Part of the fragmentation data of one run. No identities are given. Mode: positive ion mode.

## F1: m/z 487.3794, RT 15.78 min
>50% at m/z 445.2336.
15-50% at m/z 446.2066.
4-15% at m/z 284.1780 / 305.0823 / 337.0181 / 429.2900 / 433.3102 / 447.2357 / 470.8840.

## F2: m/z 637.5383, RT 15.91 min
>50% at m/z 355.2040 / 577.3605.
15-50% at m/z 295.1689 / 297.1149 / 519.3154 / 578.3877.
4-15% at m/z 237.1187 / 313.1137 / 356.1962 / 578.5414 / 579.3877 / 580.4433 / 621.2728.

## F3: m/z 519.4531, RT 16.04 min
>50% at m/z 237.0997 / 477.3397.
15-50% at m/z 473.2260 / 478.3708.
4-15% at m/z 179.0712 / 285.2366 / 390.9976 / 423.3969 / 451.2961 / 460.4918 / 475.3190 / 500.3159 / 502.0221 / 503.2453.

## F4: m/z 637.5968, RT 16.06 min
>50% at m/z 577.4127.
15-50% at m/z 355.1720 / 356.1840 / 578.3487.
4-15% at m/z 295.2272 / 297.1724 / 313.0729 / 463.9594 / 519.4374 / 535.5510 / 579.3070 / 579.6344 / 619.3577 / 622.2271.

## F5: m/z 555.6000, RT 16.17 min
>50% at m/z 519.3661.
15-50% at m/z 461.3224 / 520.4020.
4-15% at m/z 521.4336.

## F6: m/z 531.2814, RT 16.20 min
>50% at m/z 489.2339 / 493.2660.
15-50% at m/z 266.0845 / 337.6818 / 349.2034 / 363.1469 / 400.2593 / 412.1969 / 432.1783 / 435.2768 / 454.2735 / 486.1839 / 487.3444 / 494.3713.

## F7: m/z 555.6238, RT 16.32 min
>50% at m/z 519.3827.
15-50% at m/z 461.3812 / 520.4232.
4-15% at m/z 273.0938 / 327.1618 / 462.3017 / 521.3550.

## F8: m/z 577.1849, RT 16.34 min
>50% at m/z 295.1216 / 535.3733.
15-50% at m/z 253.0765 / 536.3676 / 575.3251.
4-15% at m/z 237.0797 / 238.0836 / 254.2014 / 255.0495 / 296.1865 / 533.3381 / 537.3253.

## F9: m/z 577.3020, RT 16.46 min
>50% at m/z 295.1688 / 535.3090 / 575.2853.
15-50% at m/z 536.3063.
4-15% at m/z 238.2530 / 253.1290 / 296.1324 / 300.0530 / 393.1115 / 454.0549 / 533.3170 / 535.6520 / 537.2517 / 547.9507.

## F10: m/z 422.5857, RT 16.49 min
>50% at m/z 134.1084 / 336.2274.
15-50% at m/z 337.2085.
4-15% at m/z 135.0362 / 148.0826 / 196.0589 / 252.0914 / 294.2062 / 296.2201 / 322.0298 / 323.2305 / 338.2415 / 350.1756 / 377.3442.

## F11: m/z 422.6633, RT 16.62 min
>50% at m/z 336.2265.
15-50% at m/z 134.0807 / 337.2538.
4-15% at m/z 148.0556 / 296.2233 / 322.2382 / 323.2599 / 338.2082 / 350.2464 / 351.2892.

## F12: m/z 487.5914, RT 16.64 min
>50% at m/z 445.2250.
15-50% at m/z 305.1741 / 446.2664.
4-15% at m/z 306.1708 / 315.3262 / 330.0531 / 377.2252 / 422.2732 / 447.3361.

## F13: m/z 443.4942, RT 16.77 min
>50% at m/z 261.1111 / 287.0996 / 425.1806 / 425.3216.
15-50% at m/z 137.1465 / 149.0531 / 230.0567 / 354.1156 / 369.3971 / 386.3969 / 398.2112 / 421.2720 / 426.2719 / 427.3969.

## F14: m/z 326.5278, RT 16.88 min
>50% at m/z 186.1737.
15-50% at m/z 135.9594 / 171.9281 / 235.9281 / 262.8761 / 283.3035 / 296.3539 / 310.3030.
4-15% at m/z 257.9908 / 271.1782 / 290.0842 / 295.9288 / 300.1469 / 308.7091.

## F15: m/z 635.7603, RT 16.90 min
>50% at m/z 593.3719.
15-50% at m/z 295.0963 / 311.1530 / 353.2311 / 594.3422.
4-15% at m/z 253.1487 / 269.0196 / 283.2066 / 339.1795 / 354.2551 / 467.3347 / 470.8048 / 515.2050 / 617.2402.

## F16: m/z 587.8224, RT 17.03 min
>50% at m/z 474.2337 / 530.2795.
15-50% at m/z 335.1118 / 475.2271 / 530.4926 / 531.3231 / 547.2307.
4-15% at m/z 336.0833 / 354.2098 / 383.0855 / 418.3030 / 474.9594 / 553.4285 / 559.3683.

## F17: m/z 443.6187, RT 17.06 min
>50% at m/z 146.0750 / 165.2094 / 261.0274 / 300.7722 / 340.3344 / 379.3076 / 397.0883 / 424.9882 / 428.4281.
15-50% at m/z 315.1454 / 336.9279 / 361.0847 / 393.1727 / 424.2093.

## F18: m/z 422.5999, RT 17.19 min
>50% at m/z 195.1727 / 336.3011 / 337.2672.
15-50% at m/z 133.0548 / 148.1062 / 239.1774 / 294.1468 / 322.1835 / 351.2208 / 377.0508 / 407.2338.
4-15% at m/z 133.9907 / 350.1155 / 363.9592.

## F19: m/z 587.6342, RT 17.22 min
>50% at m/z 287.0842 / 335.1200 / 359.1997 / 371.2311 / 474.1599 / 475.2886 / 530.3276 / 547.3718 / 568.3428.
15-50% at m/z 295.0917 / 317.0219 / 467.3658 / 541.6155 / 545.2697.

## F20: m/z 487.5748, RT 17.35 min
>50% at m/z 445.2017.
15-50% at m/z 446.1937.
4-15% at m/z 305.1323 / 371.1989 / 376.1470 / 441.1447 / 447.2715.

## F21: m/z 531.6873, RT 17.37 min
>50% at m/z 349.1319 / 489.2794.
15-50% at m/z 195.0739 / 270.3030 / 311.2721 / 411.2489 / 442.0404 / 484.3421 / 489.4659 / 490.3053 / 512.4904 / 514.4552 / 515.3131.
4-15% at m/z 372.9591.

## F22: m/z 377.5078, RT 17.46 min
>50% at m/z 293.1826.
15-50% at m/z 183.1287 / 227.1478 / 251.1603 / 253.1078 / 294.1971 / 307.2004.
4-15% at m/z 199.1002 / 213.1642 / 225.1128 / 252.0867 / 269.2144 / 283.1266 / 297.2767.

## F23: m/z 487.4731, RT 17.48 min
>50% at m/z 445.2739.
15-50% at m/z 446.1789.
4-15% at m/z 305.1171 / 431.2528 / 441.2404 / 447.2397.

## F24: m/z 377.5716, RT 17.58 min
>50% at m/z 293.1479.
15-50% at m/z 251.0891 / 253.1878 / 297.1856 / 307.1884.
4-15% at m/z 137.0530 / 197.0364 / 223.0351 / 243.1791 / 252.0891 / 274.9906 / 283.1649 / 291.1959 / 295.3030.

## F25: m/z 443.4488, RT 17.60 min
>50% at m/z 172.9284 / 244.0611 / 261.0258 / 314.1436 / 329.0845 / 337.2227 / 358.0844 / 358.9232 / 409.8366 / 413.2173 / 424.2783.
15-50% at m/z 315.6863 / 365.1801 / 427.0964.

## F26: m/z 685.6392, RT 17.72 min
>50% at m/z 428.9875 / 640.2505.
15-50% at m/z 354.9871 / 430.1016 / 527.8969 / 577.4293 / 612.1028 / 638.2676 / 643.1841 / 649.5535 / 651.1462 / 661.5065 / 670.2040 / 673.1155.

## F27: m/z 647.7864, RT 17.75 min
>50% at m/z 441.2369 / 591.2966.
15-50% at m/z 347.1532 / 385.1732 / 442.3287 / 592.2751.
4-15% at m/z 235.0120 / 291.0350 / 329.0827 / 386.2177 / 403.2083 / 440.8721 / 535.3097 / 605.3228.

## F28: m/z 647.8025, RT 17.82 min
>50% at m/z 441.2734.
15-50% at m/z 291.0644 / 329.1414 / 347.1818 / 385.2323 / 442.2722 / 591.3237 / 592.2744.
4-15% at m/z 235.0093 / 386.2935 / 403.2961 / 443.2455 / 479.1868 / 535.2887.

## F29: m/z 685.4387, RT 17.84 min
>50% at m/z 428.9971 / 637.3214 / 638.3441.
15-50% at m/z 230.0393 / 301.1326 / 302.1978 / 357.1812 / 429.9273 / 637.0433 / 637.5290 / 639.4298 / 640.2455 / 641.2192 / 661.1187.

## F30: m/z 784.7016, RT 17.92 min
>50% at m/z 681.3840 / 690.3340 / 706.6793 / 727.2748 / 736.3217 / 737.0389 / 737.4971 / 739.4096 / 746.3513 / 763.3165 / 767.3610.
15-50% at m/z 428.9909 / 740.5844 / 764.6566.

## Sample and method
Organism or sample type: Fungi
Acquired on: amaZon X
Preparation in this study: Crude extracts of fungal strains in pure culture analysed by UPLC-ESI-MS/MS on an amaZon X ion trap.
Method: UPLC-ESI-MS/MS, amaZon X
Setting: root endosphere isolate
Material: crude extract of pure fungal culture
Title: Metabolomics-based chemotaxonomy of root endophytic fungi - UPLC-ESI-MS/MS dataset
Keywords: Endophytes, Fungi
MassIVE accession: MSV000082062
